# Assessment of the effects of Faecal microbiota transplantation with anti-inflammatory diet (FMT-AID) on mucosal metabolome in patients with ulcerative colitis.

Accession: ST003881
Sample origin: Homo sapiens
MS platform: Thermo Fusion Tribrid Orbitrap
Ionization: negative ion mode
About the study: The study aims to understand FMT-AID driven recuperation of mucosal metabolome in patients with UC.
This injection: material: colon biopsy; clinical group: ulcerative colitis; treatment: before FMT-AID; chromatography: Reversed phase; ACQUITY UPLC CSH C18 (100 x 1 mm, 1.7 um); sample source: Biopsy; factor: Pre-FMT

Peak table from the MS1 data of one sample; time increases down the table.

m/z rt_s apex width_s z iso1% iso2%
131.071 449 4.6e6 7 1 7 1
225.113 449 8.1e5 7 1 10 -
563.142 454 8.4e5 7 1 27 -
527.216 454 4.8e5 9 1 27 -
340.225 456 5.3e5 9 1 16 -
165.056 458 6.9e6 9 1 10 -
233.043 458 8.4e5 7 1 9 -
211.061 458 6.2e5 7 - - -
121.066 458 4.9e5 5 - - -
159.066 458 3.1e5 7 - - -
545.295 461 3.7e5 9 1 25 -
91.004 463 1.5e6 16 - - -
498.258 463 3.6e5 7 1 21 -
204.067 468 3.1e6 7 1 12 -
115.921 472 1.7e6 21 - - -
219.031 472 1.4e6 12 1 5 3
183.066 474 8.0e5 7 1 9 -
516.269 474 7.3e5 7 - - -
165.019 474 5.8e5 66 1 8 -
725.330 474 3.3e5 5 - - -
449.205 476 1.3e6 7 1 21 -
112.986 476 1.1e6 9 - - -
173.082 476 9.2e5 7 - - -
144.045 476 2.9e5 13 - - -
91.004 479 1.6e6 37 - - -
174.956 479 5.4e5 92 - - -
202.109 479 4.6e5 9 1 7 -
815.923 483 5.2e5 5 2 95 -
722.331 483 5.0e5 5 2 68 -
91.004 484 1.6e6 5 - - -
193.000 488 1.3e6 19 1 7 9
408.197 488 3.1e5 7 1 18 -
116.928 490 2.2e6 7 - - -
151.040 491 1.2e6 7 - - -
217.108 493 3.9e5 9 - - -
171.066 495 8.2e5 19 1 8 -
343.141 495 3.9e5 10 1 17 -
655.369 498 4.2e5 5 1 32 -
589.305 502 1.7e6 7 1 36 6
115.921 507 2.2e6 9 - - -
422.177 507 9.5e5 9 1 21 -
287.151 507 3.3e5 7 - - -
187.098 509 3.8e6 7 1 10 -
112.986 509 1.3e6 30 - - -
130.944 509 7.6e5 77 - - -
209.080 509 3.6e5 7 1 9 -
116.928 511 2.6e6 21 - - -
91.004 512 1.4e6 7 - - -
145.087 514 4.5e5 9 - - -
243.124 514 4.5e5 10 1 12 -
115.921 518 2.6e6 17 - - -
317.151 519 8.0e5 14 1 18 -
199.098 521 4.6e5 7 1 11 -
91.004 525 1.2e6 10 - - -
277.109 525 4.6e5 7 1 15 -
165.056 525 4.0e5 9 - - -
137.024 526 3.1e5 33 1 7 -
159.103 528 3.2e5 7 - - -
201.113 531 8.3e5 9 1 9 -
228.161 540 3.3e5 5 - - -
129.056 545 4.3e5 114 - - -
179.071 549 3.2e6 7 1 11 -
407.281 549 6.9e5 7 - - -
251.093 549 4.1e5 7 1 12 -
453.287 549 3.7e5 7 - - -
215.129 552 5.0e5 9 1 10 -
293.050 552 3.3e5 7 - - -
221.082 554 1.0e6 9 1 11 -
353.234 554 3.4e5 7 1 21 -
242.176 556 8.4e6 7 1 14 -
310.164 556 5.8e5 5 - - -
345.229 557 1.4e6 7 1 19 -
369.229 557 1.1e6 9 1 22 -
251.129 557 5.6e5 7 1 14 -
313.120 557 4.0e5 9 1 14 -
249.113 557 3.1e5 9 - - -
193.087 559 1.3e6 7 1 13 -
272.187 559 3.0e5 7 - - -
660.169 561 3.6e6 9 1 43 8
646.190 561 6.4e5 7 1 40 7
134.895 561 3.1e5 82 - - -
251.093 561 3.0e5 9 - - -
331.249 561 2.9e5 9 - - -
351.218 563 1.0e7 9 1 22 2
414.214 563 1.7e6 7 1 22 -
329.234 563 1.4e6 9 1 19 -
387.195 563 1.0e6 7 1 21 30
451.144 563 7.6e5 7 1 24 -
419.206 563 7.2e5 9 1 21 -
207.103 563 4.2e5 9 1 12 -
315.197 563 4.1e5 9 - - -
333.208 564 6.9e5 7 1 19 -
495.255 564 3.0e5 9 - - -
115.921 566 3.0e6 12 - - -
453.287 566 1.5e6 7 1 27 -
407.281 566 1.1e6 7 1 25 -
353.234 566 1.0e6 14 1 21 -
405.266 566 5.3e5 5 - - -
130.944 568 3.6e6 11 1 1 3
229.145 568 3.2e5 7 - - -
